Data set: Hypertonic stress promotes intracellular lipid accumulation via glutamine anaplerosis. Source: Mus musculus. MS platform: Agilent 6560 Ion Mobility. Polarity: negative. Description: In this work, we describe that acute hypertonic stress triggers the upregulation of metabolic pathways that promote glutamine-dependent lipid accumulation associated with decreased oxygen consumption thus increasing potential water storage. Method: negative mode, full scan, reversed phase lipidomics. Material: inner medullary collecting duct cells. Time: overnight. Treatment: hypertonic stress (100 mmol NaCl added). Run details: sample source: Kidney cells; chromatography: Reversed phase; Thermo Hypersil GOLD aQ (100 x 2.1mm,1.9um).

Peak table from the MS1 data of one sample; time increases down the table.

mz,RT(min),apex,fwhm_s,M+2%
211.000,16.74,8.9e3,16,-
547.025,16.75,1.8e4,445,-
567.025,16.75,1.5e4,443,-
619.639,16.75,1.4e4,27,-
1047.065,16.75,1.1e4,388,-
992.801,16.75,9.5e3,13,-
233.004,16.75,9.3e3,29,-
1143.077,16.75,8.9e3,359,-
260.995,16.75,8.4e3,5,-
1044.934,16.77,1.5e4,152,-
1067.069,16.77,9.7e3,382,-
630.963,16.77,9.4e3,8,-
407.010,16.79,1.5e4,301,-
274.998,16.79,1.5e4,103,-
264.995,16.79,1.5e4,16,-
292.998,16.80,1.2e4,107,-
219.004,16.80,1.0e4,89,-
929.888,16.80,1.0e4,17,-
232.985,16.80,9.5e3,43,-
1157.074,16.80,8.6e3,15,-
280.998,16.82,2.0e4,432,-
324.999,16.82,1.7e4,10,-
645.031,16.82,1.5e4,444,-
1369.915,16.82,1.4e4,16,-
1149.071,16.82,9.0e3,8,-
1129.069,16.82,8.5e3,17,-
1125.072,16.82,8.4e3,22,-
431.001,16.84,1.6e4,12,-
545.023,16.84,1.6e4,446,-
717.042,16.84,1.4e4,446,-
1343.900,16.84,1.3e4,15,-
279.001,16.84,1.2e4,51,-
222.999,16.84,1.0e4,81,-
199.000,16.84,8.5e3,7,-
286.998,16.85,1.8e4,136,-
643.034,16.85,1.6e4,443,-
337.006,16.85,1.5e4,17,-
493.021,16.85,1.5e4,445,-
507.022,16.85,1.4e4,446,-
1175.075,16.85,8.7e3,37,-
